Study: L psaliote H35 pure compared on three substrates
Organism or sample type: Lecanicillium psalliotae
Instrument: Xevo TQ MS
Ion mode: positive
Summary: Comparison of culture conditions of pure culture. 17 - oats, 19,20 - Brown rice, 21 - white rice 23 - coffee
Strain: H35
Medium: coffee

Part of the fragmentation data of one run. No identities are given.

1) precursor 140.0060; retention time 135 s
# dominant (40-100%)
102.0136
# intermediate (10-40%)
102.0215 / 96.0716 / 122.0613 / 60.9884
# minor (0-10%)
98.9584 / 123.0693 / 124.0703 / 124.0284 / 94.0622 / 124.0461 / 121.9663 / 79.0565 / 67.0531 / 103.0198 / 128.0141 / 97.9645 / 125.0750 / 94.0690 / 124.0802 / 79.9500 / 120.0171 / 124.9206 / 116.0504

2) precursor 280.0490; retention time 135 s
# dominant (40-100%)
201.0457
# intermediate (10-40%)
202.0523
# minor (0-10%)
225.0562 / 237.9964 / 134.0577 / 240.9893 / 238.0353 / 239.0294 / 267.0026

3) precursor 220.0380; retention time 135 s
# dominant (40-100%)
164.0700
# intermediate (10-40%)
136.0612 / 202.0499 / 159.0146 / 146.0540 / 202.0892 / 178.0144 / 204.0804 / 108.0442 / 201.0502 / 180.9983 / 178.0853 / 162.0509 / 160.9591 / 139.9980
# minor (0-10%)
202.0375 / 179.0508 / 137.0152 / 183.0250 / 181.0116 / 134.0623 / 139.0352 / 206.0820 / 137.0304 / 109.0357 / 176.0734 / 174.0910 / 179.0807

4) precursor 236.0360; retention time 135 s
# dominant (40-100%)
220.0948 / 218.0816 / 136.0722 / 195.0228 / 178.0858 / 155.0294 / 192.0972 / 176.0706
# intermediate (10-40%)
177.0546 / 192.1375 / 190.0836 / 192.0713 / 194.0820 / 193.0924 / 199.0176 / 208.1026 / 220.0623 / 197.0384 / 166.9266 / 127.0305 / 162.0896 / 219.0820 / 196.0234 / 169.0388 / 208.0604 / 148.0640 / 163.0536 / 180.0016

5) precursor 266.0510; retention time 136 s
# dominant (40-100%)
224.0908 / 227.9962 / 229.0605 / 166.9359 / 180.1922 / 225.0290 / 248.0922 / 157.9922 / 226.0164 / 211.1101 / 247.1078 / 249.0461 / 248.1187 / 227.0141
# intermediate (10-40%)
139.0353 / 211.0154 / 150.0598 / 251.1163 / 199.0712 / 187.1947 / 234.0805 / 229.0345 / 248.1359 / 208.9895 / 251.0513 / 250.1156 / 161.0195 / 184.0187

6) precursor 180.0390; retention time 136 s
# dominant (40-100%)
150.0546 / 97.9681 / 122.0621
# intermediate (10-40%)
164.0693 / 162.0543 / 98.9612 / 136.0750 / 141.9604 / 138.0548 / 162.0949 / 163.0822 / 163.0938 / 100.9574 / 121.0740 / 108.0440
# minor (0-10%)
134.0571 / 141.0137 / 133.0782 / 152.0778 / 163.0617 / 123.0626 / 164.1129 / 151.0573 / 146.0632 / 152.0531 / 143.0337 / 147.0679 / 153.0394

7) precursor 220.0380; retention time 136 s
# dominant (40-100%)
176.0717 / 178.0830 / 181.0091 / 97.9685 / 160.0775 / 164.0713 / 202.0507 / 141.0089
# intermediate (10-40%)
201.0491 / 204.0959 / 202.0399 / 197.0424 / 162.0582 / 146.0579 / 163.0414 / 177.0652 / 108.0459 / 179.0374 / 204.0654 / 205.0952 / 138.9690 / 181.9835 / 186.0841 / 202.0874 / 140.9526 / 172.0757 / 158.0735 / 120.0488

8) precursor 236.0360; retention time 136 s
# dominant (40-100%)
218.0815 / 192.1004 / 220.0990 / 176.0735 / 221.0978 / 217.1015 / 195.0266
# intermediate (10-40%)
178.0914 / 190.0886 / 162.0491 / 192.0695 / 197.0061 / 164.0673 / 208.0984 / 122.0622 / 172.0770 / 146.0617 / 199.0217 / 97.0651 / 179.0800 / 222.0700 / 218.0939 / 174.0911 / 150.0499 / 177.0538 / 191.0837 / 90.9528 / 176.9545

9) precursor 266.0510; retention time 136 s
# dominant (40-100%)
229.0655 / 228.0149 / 229.0416 / 184.0014 / 211.1081 / 206.0891
# intermediate (10-40%)
202.0836 / 194.1028 / 236.0839 / 157.0095 / 247.1059 / 136.0545 / 170.0486 / 183.0868 / 184.0298 / 209.0921 / 114.0597 / 134.0594 / 188.0780 / 234.1126 / 203.0880 / 224.0198 / 129.9788 / 179.0236 / 248.0122 / 225.0341 / 226.0184 / 160.0795

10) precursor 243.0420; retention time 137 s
# dominant (40-100%)
136.0609
# minor (0-10%)
204.0629 / 102.0909 / 227.0784 / 201.0508 / 122.0582 / 226.1001 / 207.0278 / 228.0451 / 224.0454 / 142.9906 / 123.1175 / 102.9942 / 105.0671 / 226.1333 / 81.0707 / 108.0457 / 215.0648 / 214.0693 / 139.0330 / 226.0668 / 230.0759 / 200.0701 / 198.0369 / 119.0344 / 168.0954 / 225.0368 / 226.0309

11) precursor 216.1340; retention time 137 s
# dominant (40-100%)
202.0524 / 202.0868 / 116.1080 / 146.0640 / 190.0880 / 192.1020 / 200.0717
# intermediate (10-40%)
174.0565 / 150.0828 / 173.0742 / 174.0974 / 201.0792 / 200.0979 / 192.0943 / 179.9936 / 159.0745 / 177.0666 / 133.9311 / 173.0621 / 197.0350 / 174.0701 / 198.0924 / 178.0089 / 201.0471 / 179.0305 / 147.0701 / 200.0488 / 189.0586

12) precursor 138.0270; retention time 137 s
# dominant (40-100%)
96.9611
# intermediate (10-40%)
109.0780 / 123.0691 / 98.9609 / 128.9501 / 95.0437 / 110.0586 / 92.0176
# minor (0-10%)
58.0666 / 122.0528 / 122.0655 / 67.0438 / 96.0455 / 122.0318 / 82.0683 / 121.0303 / 98.9747 / 109.0479 / 124.0635

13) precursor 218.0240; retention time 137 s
# dominant (40-100%)
146.0601 / 202.0498
# intermediate (10-40%)
201.0491 / 108.0476 / 148.0790 / 174.0529 / 160.0732 / 204.1089 / 147.0642 / 202.0868 / 186.0994 / 204.0988 / 162.0525 / 142.0127 / 115.0537 / 192.1046 / 174.0898 / 132.0827 / 139.9710 / 190.0274 / 200.0691 / 179.0406 / 174.0717 / 202.0735 / 142.9065 / 179.1004 / 105.0639 / 105.0322

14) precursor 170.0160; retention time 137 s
# dominant (40-100%)
152.0344 / 128.9495 / 96.9607 / 129.0104 / 155.0618 / 88.9806 / 130.0091
# intermediate (10-40%)
147.0229 / 78.9949 / 130.1499 / 142.0473 / 154.0513 / 86.0174 / 127.0597 / 131.0622 / 146.0610 / 153.0576 / 132.9729 / 114.9673 / 145.0771
# minor (0-10%)
87.0030 / 97.1096 / 117.0559 / 143.0641 / 155.0486 / 131.0039 / 148.0170 / 167.0881

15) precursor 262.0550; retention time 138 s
# dominant (40-100%)
246.0715 / 146.0563 / 221.0381 / 202.0860 / 109.0670 / 204.0605 / 217.0912 / 248.0961 / 218.0884 / 167.0814 / 176.0711
# intermediate (10-40%)
244.0949 / 223.0158 / 246.1118 / 108.0448 / 177.0491 / 157.0068 / 247.0804 / 187.0710 / 246.0862 / 224.0142 / 227.8899 / 149.0088 / 204.0715 / 173.0641 / 243.0783 / 219.0804 / 158.0579

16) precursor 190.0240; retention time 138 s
# dominant (40-100%)
134.0617 / 164.0707 / 148.0770 / 162.0917 / 146.0934 / 147.0679 / 150.0544 / 163.0909 / 146.0559 / 162.0567
# intermediate (10-40%)
133.0536 / 176.0717 / 151.0406 / 146.0723 / 161.0750 / 132.0823 / 176.1038 / 190.0275 / 117.0647 / 145.0754 / 173.0606 / 96.0423 / 147.0074 / 175.0994 / 109.9454 / 163.0657 / 171.0264 / 80.0423

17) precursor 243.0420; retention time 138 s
# dominant (40-100%)
144.1035 / 136.0645
# intermediate (10-40%)
209.0456 / 137.0701 / 108.0451 / 123.0460 / 95.0882 / 87.0418 / 134.0584 / 218.0823 / 227.0856 / 146.0981 / 200.0998 / 179.1186 / 122.0566 / 81.0674 / 228.0716 / 165.0492 / 215.1115 / 201.0491 / 161.0022 / 168.0898 / 180.0575 / 158.9804 / 202.1051 / 228.1134 / 135.0697 / 210.9925

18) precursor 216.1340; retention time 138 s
# dominant (40-100%)
146.0591 / 202.0436
# intermediate (10-40%)
200.0702 / 174.0922 / 200.0905 / 202.0854 / 163.0695 / 190.0904 / 130.9923 / 174.0735 / 146.0938 / 201.0459 / 173.0693 / 199.0828 / 197.0416 / 190.0768 / 202.1004 / 199.0592
# minor (0-10%)
192.0997 / 191.0889 / 175.0389 / 201.0688 / 130.0644 / 131.0516 / 128.0599 / 128.0267 / 169.0054 / 108.0448

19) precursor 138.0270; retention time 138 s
# dominant (40-100%)
96.9613
# intermediate (10-40%)
110.0579 / 123.0621 / 109.0518 / 119.0559 / 128.9478 / 122.0580 / 123.0752 / 120.0059 / 97.9612 / 136.0845 / 107.0742 / 55.9373 / 92.0514 / 119.0645 / 67.0527 / 124.0713
# minor (0-10%)
125.0442 / 93.0524 / 93.0443 / 82.0668 / 93.0601 / 114.0468

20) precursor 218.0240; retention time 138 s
# dominant (40-100%)
108.0435 / 146.0600
# intermediate (10-40%)
190.0875 / 202.0859 / 202.0497 / 151.0492 / 176.0701 / 201.0333 / 200.0708 / 174.0918 / 192.1019 / 175.0625 / 204.0659 / 200.0922 / 176.1052 / 146.0948 / 115.0497 / 201.0477 / 174.0556 / 141.0150 / 191.0864 / 162.0922 / 162.0582
# minor (0-10%)
180.0681 / 201.0673 / 164.0380 / 179.9975 / 118.0670

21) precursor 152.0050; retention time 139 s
# dominant (40-100%)
124.0745 / 139.0631 / 81.0663 / 122.0630 / 123.0603
# intermediate (10-40%)
113.9668 / 136.0395 / 113.9753 / 110.0563 / 108.0433 / 113.9583 / 150.0505 / 137.0455 / 95.0507 / 109.0478 / 126.0565 / 107.0565 / 133.0768 / 136.0724 / 135.0614 / 72.9384 / 111.9643 / 138.0565 / 135.1653 / 134.0653
# minor (0-10%)
94.0592 / 110.0821 / 150.0891

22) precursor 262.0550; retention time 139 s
# dominant (40-100%)
204.0638 / 108.0431 / 245.0865 / 247.0714 / 221.0356 / 244.1001 / 223.0182 / 246.0765 / 220.0964 / 176.0725 / 180.9605 / 167.0761 / 208.0986 / 162.0510 / 54.0342 / 235.0938 / 248.0846
# intermediate (10-40%)
244.0499 / 218.0763 / 202.0872 / 157.0094 / 214.0901 / 125.0725 / 200.0693 / 243.0774 / 222.0197 / 148.0776 / 219.0428

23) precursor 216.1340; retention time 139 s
# dominant (40-100%)
146.0601 / 190.0831 / 200.0927 / 201.0446 / 192.1043 / 160.0602 / 202.0868 / 200.0704 / 174.0942 / 188.0649
# intermediate (10-40%)
202.0658 / 202.0473 / 121.0827 / 201.0620 / 174.0801 / 121.0738 / 146.0958 / 176.0764 / 145.0716 / 148.0750 / 169.0713 / 199.0899 / 174.0529 / 191.0966 / 199.0157 / 172.0777 / 175.0925 / 169.0121

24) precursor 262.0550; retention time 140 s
# dominant (40-100%)
180.9567 / 221.0377 / 244.0563 / 248.0926 / 202.0893 / 145.0050 / 244.0992 / 216.1067 / 150.0829 / 223.0178
# intermediate (10-40%)
196.9856 / 156.0672 / 169.0084 / 203.0824 / 180.0350 / 113.0124 / 220.0495 / 157.0073 / 218.0755 / 206.0973 / 147.0614 / 152.0695 / 218.1110 / 220.0980 / 247.0690 / 179.9630 / 206.0819 / 244.1226

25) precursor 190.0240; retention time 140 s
# dominant (40-100%)
162.0923 / 146.0601
# intermediate (10-40%)
174.0893 / 150.0520 / 176.1138 / 162.0544 / 147.0634 / 134.0593 / 164.0721 / 161.0676 / 148.0784 / 147.0977 / 131.0756 / 146.0982 / 172.0806 / 151.0669 / 175.0601 / 163.0905 / 152.0607 / 173.0648 / 152.0053 / 117.0724 / 164.0581 / 135.0750 / 121.0821 / 132.0746 / 116.0481 / 120.0845

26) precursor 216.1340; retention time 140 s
# dominant (40-100%)
190.0871 / 202.0512 / 160.0715 / 202.0897 / 162.0617 / 146.0612 / 162.0888 / 176.0756 / 141.0066 / 201.0525 / 200.0730 / 199.0803 / 192.1029
# intermediate (10-40%)
170.0602 / 190.0520 / 172.0788 / 108.0438 / 201.0991 / 188.0728 / 174.0926 / 170.0398 / 191.2143 / 179.0228 / 201.0755 / 200.2362 / 148.0827 / 134.0591 / 159.0665

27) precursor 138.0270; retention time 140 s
# dominant (40-100%)
123.0684 / 96.9609
# intermediate (10-40%)
110.0587
# minor (0-10%)
98.9634 / 97.9636 / 114.0484 / 109.0507 / 110.0668 / 112.0372 / 55.9348 / 124.0735 / 136.0708 / 93.0598 / 96.0396

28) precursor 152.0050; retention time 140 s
# dominant (40-100%)
113.9612 / 124.0705 / 124.0376 / 124.0817 / 109.0493 / 134.0613 / 123.0876 / 123.0689
# intermediate (10-40%)
114.9956 / 108.0434 / 139.0597 / 150.0601 / 136.0840 / 136.0713 / 126.0855 / 136.0419 / 113.9702 / 122.0872 / 135.0233 / 135.0343 / 95.0650 / 81.0532 / 116.0525 / 122.0519 / 136.0323 / 80.0228 / 92.0540 / 137.0784

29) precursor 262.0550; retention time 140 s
# dominant (40-100%)
244.0593 / 221.0374 / 244.0928 / 204.0664 / 222.0023 / 108.0441 / 246.0705 / 141.0689 / 202.0922 / 239.0613
# intermediate (10-40%)
248.1138 / 192.0563 / 204.9498 / 187.0924 / 229.0506 / 188.0586 / 232.0983 / 248.0944 / 247.0739 / 219.0859 / 219.1156 / 245.1081 / 217.1016 / 152.0690 / 162.0934 / 136.0888 / 206.0806 / 245.0808

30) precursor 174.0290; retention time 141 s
# dominant (40-100%)
146.0952 / 159.0556 / 148.0764 / 131.0580
# intermediate (10-40%)
157.0793 / 132.0802 / 131.0729 / 158.0595 / 144.0820

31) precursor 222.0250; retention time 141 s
# dominant (40-100%)
176.0706 / 108.0443 / 204.0645 / 183.0237
# intermediate (10-40%)
164.0648 / 194.0777 / 164.0740 / 178.0914 / 185.0030 / 148.0725 / 166.0839 / 115.0526 / 150.0546 / 183.9295 / 142.9051 / 162.0588 / 141.0152 / 124.8940 / 122.0613 / 177.0773 / 148.0835 / 205.0717 / 185.0422 / 206.0915 / 133.0508 / 204.0974 / 206.0413 / 136.0777

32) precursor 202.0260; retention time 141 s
# dominant (40-100%)
186.0491 / 187.0874 / 148.0736 / 174.0898 / 160.0734
# intermediate (10-40%)
186.0793 / 146.0601 / 185.0715 / 188.0599 / 188.0775 / 134.0577 / 186.0366 / 161.0780 / 124.0743 / 156.1143 / 176.0965 / 144.0453 / 133.0551

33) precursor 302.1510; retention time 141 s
# dominant (40-100%)
102.0918 / 123.1180
# intermediate (10-40%)
255.0544 / 202.1074 / 261.0240 / 221.0349 / 288.0851 / 284.1160 / 204.0684 / 232.1326 / 286.1094 / 171.0249 / 245.0727 / 218.1010 / 242.0242 / 284.0862 / 256.1018 / 265.0241 / 262.1073 / 235.0696 / 196.9800 / 141.0055 / 160.0560 / 242.0853 / 247.0186 / 220.0118 / 214.0331 / 198.0501

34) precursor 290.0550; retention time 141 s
# dominant (40-100%)
272.0892
# intermediate (10-40%)
230.0788 / 274.1054 / 273.0856 / 251.0446
# minor (0-10%)
162.0585 / 233.1037 / 275.0603 / 232.1027 / 261.0870 / 262.1136 / 275.0099 / 146.0562 / 205.0095 / 174.0522 / 271.9763 / 233.0788 / 136.0770 / 231.0865 / 250.0581 / 251.3170 / 273.1110 / 244.1003 / 256.0929 / 271.1057 / 178.0942 / 210.9710 / 235.0087

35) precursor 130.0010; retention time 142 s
# dominant (40-100%)
105.0560 / 104.0509
# intermediate (10-40%)
77.0402 / 128.0590 / 117.0520 / 106.0686 / 78.0326 / 103.0630 / 104.0679

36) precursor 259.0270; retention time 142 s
# dominant (40-100%)
221.0359 / 232.0943 / 219.0193
# intermediate (10-40%)
108.0455 / 242.0863 / 195.0255 / 217.1067 / 218.9959 / 150.0520 / 243.0788 / 244.0986 / 202.0960 / 241.0253 / 175.0756 / 216.0614 / 216.0785 / 242.0404 / 133.0002 / 216.0977 / 112.0734 / 202.0472 / 220.0203 / 240.0295 / 150.9754 / 222.0303 / 244.0648 / 220.0465 / 214.0846

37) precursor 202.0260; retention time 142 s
# dominant (40-100%)
188.0690 / 186.0592 / 187.0425 / 150.0917 / 178.0961 / 161.0803 / 174.0955 / 185.0761 / 134.0591 / 184.0734
# intermediate (10-40%)
107.0556 / 176.0702 / 162.0563 / 158.0612 / 186.0939 / 142.9652 / 72.9868 / 130.0630 / 138.0672 / 173.0704 / 175.0417 / 159.0931 / 159.0652 / 176.0858 / 171.0986 / 187.0844 / 175.0794 / 148.0740

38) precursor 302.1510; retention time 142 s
# dominant (40-100%)
102.0908 / 202.1061 / 123.1165
# intermediate (10-40%)
203.1103 / 242.0203 / 265.0340 / 136.0596 / 288.0889 / 221.0385 / 284.0916 / 81.0685 / 286.0710 / 245.0680 / 172.8588 / 198.0343 / 286.1098 / 263.0488
# minor (0-10%)
184.1665 / 169.9630 / 177.9776 / 246.0748 / 219.0536 / 141.0402 / 264.0560 / 88.9820 / 215.0125 / 128.1045 / 264.0110

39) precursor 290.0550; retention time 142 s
# dominant (40-100%)
274.1078 / 272.1009 / 273.0972 / 272.0788 / 249.0300 / 276.1219 / 206.0792
# intermediate (10-40%)
192.1117 / 182.9708 / 275.0231 / 161.9604 / 246.1060 / 244.1039 / 185.0841 / 230.0866 / 244.1314 / 249.0466 / 245.0860 / 275.0093 / 261.0899 / 262.1244 / 163.0515 / 251.0172 / 132.0557 / 274.0821 / 205.0389 / 255.0859 / 210.9878

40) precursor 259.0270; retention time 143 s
# dominant (40-100%)
244.0981 / 180.9784 / 244.0619 / 183.0818 / 243.1110 / 220.0588 / 218.0884 / 219.0281 / 133.0017 / 163.0987 / 124.0757
# intermediate (10-40%)
221.0370 / 146.0573 / 222.0370 / 242.0726 / 220.0026 / 178.9639 / 202.0841 / 231.1103 / 217.0066 / 229.0274 / 152.9609 / 109.0616 / 202.0578 / 241.0278 / 216.0663 / 198.0341 / 191.0279

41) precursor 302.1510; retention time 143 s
# dominant (40-100%)
202.1077 / 102.0899
# intermediate (10-40%)
123.1157 / 145.0490 / 255.0531 / 198.0351 / 203.1134 / 81.0693 / 242.0237
# minor (0-10%)
162.0786 / 253.0534 / 246.0739 / 198.0252 / 285.0759 / 103.0926 / 84.0797 / 239.0711 / 288.0824 / 286.1052 / 184.1660 / 266.0772 / 218.0803 / 284.0340 / 246.1349 / 288.0969 / 273.0717 / 286.0644 / 176.1368

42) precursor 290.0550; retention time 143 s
# dominant (40-100%)
244.1025 / 272.0905 / 229.9804 / 273.1240 / 136.0730 / 178.0537 / 231.0237 / 250.9765 / 274.1123 / 188.1145 / 172.0746 / 230.0793 / 207.9702 / 164.0700 / 251.0409 / 132.0377 / 248.9972 / 229.0252 / 225.9721 / 251.0587 / 274.0796
# intermediate (10-40%)
249.0113 / 176.0697 / 157.1039 / 210.0008 / 190.0900 / 271.1049 / 217.0963

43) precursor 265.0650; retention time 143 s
# dominant (40-100%)
226.1136 / 248.0924 / 246.1125 / 223.0185 / 206.0803 / 177.9049 / 225.0353 / 247.0659 / 224.0833 / 246.0749 / 247.1049 / 250.0683 / 249.1202 / 148.0746 / 191.9384 / 246.0980
# intermediate (10-40%)
250.1103 / 224.0991 / 236.0585 / 249.0980 / 248.1662 / 225.1030 / 188.0721 / 248.0097 / 179.0522 / 224.9757 / 224.0092 / 240.1177

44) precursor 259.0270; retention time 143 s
# dominant (40-100%)
179.9717 / 146.0598
# intermediate (10-40%)
219.0247 / 242.0298 / 245.0918 / 244.0933 / 201.0715 / 220.9992 / 220.0595 / 234.1143 / 177.0509 / 178.9802 / 197.9859 / 180.9828 / 242.0767 / 177.9742 / 221.0452 / 241.0247 / 244.0656 / 174.0957 / 215.0717 / 240.0791 / 217.9980 / 244.1147 / 245.0827 / 179.9488 / 241.1428 / 241.0383

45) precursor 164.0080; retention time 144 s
# dominant (40-100%)
136.0763
# intermediate (10-40%)
148.0734 / 146.0610 / 134.0564 / 138.0580 / 147.0664 / 122.0585 / 137.0871
# minor (0-10%)
108.0825 / 118.0635 / 135.0410 / 136.0347 / 162.0559 / 121.0661 / 148.0498 / 139.0859 / 108.0473 / 137.0728 / 146.0721 / 137.0578 / 103.0504 / 149.0441 / 131.0629 / 147.0098 / 89.0401 / 150.0529 / 130.0639 / 95.0485

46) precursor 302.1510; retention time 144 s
# dominant (40-100%)
102.0916 / 202.1093 / 123.1156
# intermediate (10-40%)
242.0260 / 242.0827 / 288.0843 / 286.1035 / 203.0386 / 162.0751 / 242.1194 / 246.0772 / 261.0302 / 256.0896 / 263.0512 / 256.0331 / 284.0998 / 288.1301 / 172.8646 / 264.0511 / 262.9966
# minor (0-10%)
255.0544 / 145.0549 / 179.9692 / 145.0441 / 164.0677 / 231.1052 / 265.0254 / 120.9737

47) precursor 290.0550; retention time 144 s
# dominant (40-100%)
272.0934 / 251.0617 / 245.1004 / 249.0389 / 275.0809 / 274.1050
# intermediate (10-40%)
233.9013 / 230.0760 / 253.0236 / 275.1073 / 254.0184 / 247.1013 / 251.0997 / 148.0777 / 262.1190 / 161.9781 / 203.0937 / 252.0604 / 207.9774 / 246.1092 / 190.0869 / 157.1585 / 160.0639 / 251.0472 / 218.0781 / 248.9911 / 203.0243 / 274.1179

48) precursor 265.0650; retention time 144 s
# dominant (40-100%)
164.0716 / 248.0978 / 223.0172 / 188.0746 / 206.0794 / 205.0841 / 226.1014 / 224.0125 / 227.0457 / 246.1215 / 190.0832 / 175.0652 / 142.0887 / 224.0457 / 134.0616 / 137.0661
# intermediate (10-40%)
223.0470 / 246.0507 / 174.0515 / 248.1296 / 176.0729 / 246.0670 / 218.0890 / 236.0299 / 218.1147 / 247.1101 / 204.1075 / 251.0867

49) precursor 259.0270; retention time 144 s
# dominant (40-100%)
179.9726 / 197.9808
# intermediate (10-40%)
245.0970 / 242.0266 / 244.1020 / 220.0632 / 218.0784 / 219.0102 / 230.0777 / 223.0210 / 244.0624 / 242.1033 / 163.0854 / 198.0475 / 137.0175 / 219.0237 / 220.9985 / 146.0556 / 188.0695 / 133.0007 / 198.0301 / 176.9588 / 221.0425 / 204.1329 / 222.0393 / 200.0776 / 179.9898 / 198.9548

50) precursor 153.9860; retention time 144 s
# dominant (40-100%)
108.0445 / 136.0390
# intermediate (10-40%)
110.0580 / 113.9645 / 58.0081 / 93.0499 / 72.9396 / 136.8776

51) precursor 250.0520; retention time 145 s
# dominant (40-100%)
232.0969 / 234.1118 / 144.0642 / 191.0821 / 204.1023 / 211.0128 / 108.0445 / 234.0797
# intermediate (10-40%)
192.1032 / 134.0612 / 190.0817 / 211.0357 / 236.0874 / 213.0367 / 213.0648 / 231.0794 / 210.0317 / 175.0824 / 220.0921 / 222.0744 / 109.0467 / 212.0416 / 194.0797 / 209.0397 / 173.0813 / 188.0758 / 206.1020 / 172.0767
